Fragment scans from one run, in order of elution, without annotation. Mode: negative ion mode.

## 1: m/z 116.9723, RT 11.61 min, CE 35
55.850 22
59.013 100
61.742 21
61.889 22
72.183 20
78.120 25
86.642 23

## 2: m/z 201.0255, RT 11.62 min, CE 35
55.561 21
56.456 19
58.102 15
59.014 100
59.591 17
63.016 16
70.339 16
93.470 18
117.716 18
120.566 18
121.514 18
124.554 18
146.660 17

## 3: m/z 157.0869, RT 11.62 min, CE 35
59.014 100

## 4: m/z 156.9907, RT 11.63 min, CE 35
59.014 100

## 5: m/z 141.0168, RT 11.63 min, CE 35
59.014 100

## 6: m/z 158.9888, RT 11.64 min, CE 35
59.014 100
61.018 6

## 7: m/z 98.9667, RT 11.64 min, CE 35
54.896 22
59.013 45
60.993 100
66.034 22
71.951 25
93.076 24

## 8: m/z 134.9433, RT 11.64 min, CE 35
59.013 100
60.158 60
88.796 56
92.025 54
110.735 64
123.555 53
128.699 54

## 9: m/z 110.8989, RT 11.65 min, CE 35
53.626 89
73.282 91
84.942 95
88.764 84
92.634 100
107.573 85

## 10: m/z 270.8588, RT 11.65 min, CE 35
59.013 100
83.099 65
184.891 76
193.115 60
222.838 78

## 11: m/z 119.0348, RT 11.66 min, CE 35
59.014 100

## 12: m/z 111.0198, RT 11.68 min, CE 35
57.918 40
62.451 43
89.510 45
104.277 40
106.607 48
111.019 100

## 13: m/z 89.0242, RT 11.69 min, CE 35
56.964 57
59.734 54
61.624 66
65.591 59
89.024 100

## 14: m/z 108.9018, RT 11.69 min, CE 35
58.178 89
59.876 100
81.513 81

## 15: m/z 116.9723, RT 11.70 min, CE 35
59.013 100
73.029 44
86.988 29
99.925 63

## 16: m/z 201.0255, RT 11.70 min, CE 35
53.641 12
57.149 11
57.338 11
59.014 100
59.422 11
72.230 11
81.295 11
83.379 11
85.936 13
120.427 14
124.256 11
126.422 13
133.454 11
134.200 13
139.383 11
162.392 12
167.031 11
173.544 21

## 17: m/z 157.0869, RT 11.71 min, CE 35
59.014 100

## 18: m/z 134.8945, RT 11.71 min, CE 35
59.013 100
66.911 49
79.949 58
101.084 54
134.894 83

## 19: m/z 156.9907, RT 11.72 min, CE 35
59.014 100

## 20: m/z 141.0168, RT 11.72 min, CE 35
59.014 100

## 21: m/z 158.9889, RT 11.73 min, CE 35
59.014 100
61.018 7

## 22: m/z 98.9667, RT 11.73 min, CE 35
51.466 28
51.469 27
51.846 23
59.013 47
60.993 100
79.953 29

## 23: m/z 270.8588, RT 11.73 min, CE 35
90.869 83
108.018 95
138.861 88
151.995 100
174.965 93
202.018 92

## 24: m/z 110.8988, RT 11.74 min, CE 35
57.993 84
59.037 75
68.703 83
71.693 90
77.525 82
84.239 100
95.494 84
101.278 91

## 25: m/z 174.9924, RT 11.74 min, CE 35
59.013 100
60.402 21
65.065 18
93.407 20
103.058 19
132.277 19

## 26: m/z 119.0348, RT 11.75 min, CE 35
59.014 100

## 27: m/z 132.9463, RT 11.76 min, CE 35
56.012 19
59.014 100
89.868 19
89.880 16
111.952 18

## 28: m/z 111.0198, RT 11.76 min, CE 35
64.394 56
68.286 52
69.157 49
111.019 100

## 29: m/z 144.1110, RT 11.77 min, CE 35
54.806 53
55.829 50
57.407 50
59.013 56
61.988 100
64.775 55
66.538 54
73.314 48
94.639 50
97.345 53
138.811 55
144.111 77

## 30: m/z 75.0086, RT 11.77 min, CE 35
51.087 83
66.148 95
75.008 100

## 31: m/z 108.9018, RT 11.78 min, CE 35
74.977 96
88.012 95
103.792 86
107.258 100

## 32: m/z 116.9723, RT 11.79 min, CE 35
53.900 36
59.013 100
62.713 36
64.707 35
83.304 38
87.770 40
99.925 50
100.434 37

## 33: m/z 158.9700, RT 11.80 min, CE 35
59.014 100
60.017 5
61.018 3

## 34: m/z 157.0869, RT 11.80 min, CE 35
59.014 100

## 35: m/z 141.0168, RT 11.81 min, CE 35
59.014 100

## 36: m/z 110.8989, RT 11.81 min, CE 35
65.981 94
87.863 97
105.071 100

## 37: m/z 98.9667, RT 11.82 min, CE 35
51.832 30
55.699 29
59.013 93
60.993 100
62.539 26
64.411 23

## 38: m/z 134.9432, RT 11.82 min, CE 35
50.908 44
59.013 100
69.016 42
119.155 43

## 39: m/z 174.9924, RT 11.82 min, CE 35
58.554 17
59.013 100
72.464 18
99.695 20
130.463 19
150.735 17
162.463 19
163.853 18

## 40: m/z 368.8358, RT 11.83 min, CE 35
59.013 77
61.035 75
66.901 76
88.057 79
132.946 100
223.855 88

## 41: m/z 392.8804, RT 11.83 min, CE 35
59.014 100
79.085 19
84.905 18
141.906 20
156.990 26
209.909 21
234.111 20
264.221 21
326.067 19

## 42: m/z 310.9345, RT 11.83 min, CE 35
59.013 79
183.012 100
284.017 26

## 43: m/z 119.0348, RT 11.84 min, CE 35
59.014 100

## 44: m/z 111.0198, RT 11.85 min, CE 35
53.621 36
53.705 29
60.450 33
60.467 39
63.221 33
79.956 35
111.019 100

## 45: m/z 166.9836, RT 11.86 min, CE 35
50.907 27
81.898 26
85.051 26
120.941 68
138.952 82
148.973 100
166.983 95

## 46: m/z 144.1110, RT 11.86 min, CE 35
53.476 51
61.988 100
91.850 50
93.790 56
102.851 48
120.657 54
136.727 56

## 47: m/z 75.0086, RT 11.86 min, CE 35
54.756 100
59.856 85
62.508 82
64.240 76
66.179 90
75.008 88

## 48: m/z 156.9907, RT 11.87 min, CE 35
59.014 100

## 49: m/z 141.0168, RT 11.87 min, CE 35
59.013 100

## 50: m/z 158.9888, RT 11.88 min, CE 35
59.014 100
61.018 5

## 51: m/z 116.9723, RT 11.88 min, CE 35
51.454 40
54.329 42
56.794 48
59.013 100
73.029 57
94.807 43
99.926 59

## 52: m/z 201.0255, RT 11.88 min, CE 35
53.925 15
59.014 100
59.072 16
87.076 14

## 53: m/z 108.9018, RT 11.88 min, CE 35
55.550 100
75.263 82

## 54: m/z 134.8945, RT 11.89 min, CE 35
54.056 46
59.013 100
88.870 48
134.894 100

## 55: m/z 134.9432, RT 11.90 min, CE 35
59.013 100
59.916 84
68.978 69

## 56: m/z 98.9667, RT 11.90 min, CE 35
52.963 31
54.918 27
59.013 47
60.993 100

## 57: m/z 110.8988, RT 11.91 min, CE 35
54.632 77
55.061 78
59.604 92
62.870 94
90.206 90
97.418 94
98.120 88
100.580 100
104.418 92

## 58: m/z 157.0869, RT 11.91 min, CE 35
59.014 100

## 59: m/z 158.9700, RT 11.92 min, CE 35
59.014 100
60.017 3
61.018 6

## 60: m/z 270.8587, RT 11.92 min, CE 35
59.013 100
59.078 60
132.946 76
153.992 68
175.934 60
207.932 66
231.813 68

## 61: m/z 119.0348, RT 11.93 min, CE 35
59.014 100

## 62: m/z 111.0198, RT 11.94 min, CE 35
51.135 35
68.862 31
75.544 38
99.462 37
111.019 100

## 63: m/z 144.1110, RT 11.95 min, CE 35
61.012 61
61.988 100
74.098 49
138.006 44

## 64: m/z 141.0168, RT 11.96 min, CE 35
59.014 100

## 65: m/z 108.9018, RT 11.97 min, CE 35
56.120 83
57.749 78
64.572 85
67.030 100
72.338 71
82.017 76
101.276 76

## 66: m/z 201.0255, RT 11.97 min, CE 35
59.014 100
59.977 12
122.133 12
168.856 18
171.098 15
176.222 15

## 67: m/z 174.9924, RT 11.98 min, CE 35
51.059 26
59.013 100
64.952 29
103.898 31

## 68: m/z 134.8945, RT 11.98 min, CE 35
54.507 46
59.013 66
60.748 39
63.209 40
64.366 47
89.147 47
90.843 41
93.591 41
134.894 100

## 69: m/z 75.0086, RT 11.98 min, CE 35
55.676 45
55.986 44
58.661 50
63.241 52
72.570 51
75.008 100

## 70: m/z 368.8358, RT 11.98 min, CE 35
59.013 49
132.946 100
149.988 88
154.846 43
223.175 44
257.902 53

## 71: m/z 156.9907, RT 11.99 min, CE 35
59.014 100

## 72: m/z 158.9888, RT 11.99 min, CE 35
59.014 100
60.017 4
61.018 4

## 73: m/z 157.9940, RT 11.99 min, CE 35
59.014 100
60.017 28

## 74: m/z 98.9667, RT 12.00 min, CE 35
53.799 19
59.013 25
60.993 100
63.162 24
67.172 22
75.893 23
76.235 24
89.397 23
90.308 22

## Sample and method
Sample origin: Vibrio cholerae
Acquired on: Thermo Fusion Orbitrap
This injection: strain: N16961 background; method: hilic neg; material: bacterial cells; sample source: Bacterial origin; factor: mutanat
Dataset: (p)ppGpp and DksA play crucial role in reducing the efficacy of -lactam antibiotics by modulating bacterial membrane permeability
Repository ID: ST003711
